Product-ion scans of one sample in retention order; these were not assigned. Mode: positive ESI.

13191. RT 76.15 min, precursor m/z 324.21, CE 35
m/z | intensité
--- | ---
211.99 | 3
268.15 | 100

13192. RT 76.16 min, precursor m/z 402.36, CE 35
m/z | intensité
--- | ---
283.28 | 100

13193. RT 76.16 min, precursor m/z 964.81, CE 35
m/z | intensité
--- | ---
285.30 | 13
551.46 | 12
558.14 | 21
621.45 | 14
712.87 | 15
716.66 | 40
784.70 | 8
788.50 | 100
808.30 | 19
908.30 | 6
920.34 | 13
946.25 | 6
952.44 | 38
964.49 | 6

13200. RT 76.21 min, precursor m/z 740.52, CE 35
m/z | intensité
--- | ---
599.49 | 100

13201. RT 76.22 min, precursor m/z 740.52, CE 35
m/z | intensité
--- | ---
599.54 | 100
600.56 | 29

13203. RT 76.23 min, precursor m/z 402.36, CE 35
m/z | intensité
--- | ---
283.27 | 100
384.36 | 2

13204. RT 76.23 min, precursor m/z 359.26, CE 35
m/z | intensité
--- | ---
148.93 | 3
197.00 | 3
211.10 | 7
247.17 | 3
251.26 | 11
259.22 | 5
265.26 | 4
268.55 | 4
271.06 | 9
284.91 | 4
315.21 | 5
320.76 | 3
323.12 | 5
341.16 | 100

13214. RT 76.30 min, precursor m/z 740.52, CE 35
m/z | intensité
--- | ---
599.48 | 100
600.59 | 28

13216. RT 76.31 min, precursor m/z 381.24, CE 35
m/z | intensité
--- | ---
321.27 | 3
323.16 | 4
363.26 | 100

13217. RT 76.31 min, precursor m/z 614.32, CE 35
m/z | intensité
--- | ---
352.33 | 57
384.37 | 57
435.52 | 58
454.34 | 47
535.56 | 56
541.22 | 45
554.54 | 43
560.00 | 49
572.49 | 46
581.66 | 53
595.62 | 100
596.49 | 99
597.40 | 50
606.10 | 42

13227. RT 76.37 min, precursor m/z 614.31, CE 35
m/z | intensité
--- | ---
232.07 | 46
307.51 | 65
341.16 | 38
389.26 | 37
424.26 | 37
434.65 | 38
455.15 | 46
469.13 | 37
513.64 | 59
526.60 | 47
568.91 | 51
595.74 | 57
596.40 | 100
597.23 | 60

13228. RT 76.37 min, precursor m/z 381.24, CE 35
m/z | intensité
--- | ---
290.47 | 3
293.29 | 4
321.22 | 2
323.35 | 5
335.31 | 3
345.10 | 3
363.23 | 100
372.11 | 2

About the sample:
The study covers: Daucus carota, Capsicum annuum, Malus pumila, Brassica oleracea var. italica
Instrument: LTQ-FT (Thermo Fisher Scientific)
Sample: organism: Malus pumila; tissue: fruit; isolate: KDRI2022_SE62_KP001
Study: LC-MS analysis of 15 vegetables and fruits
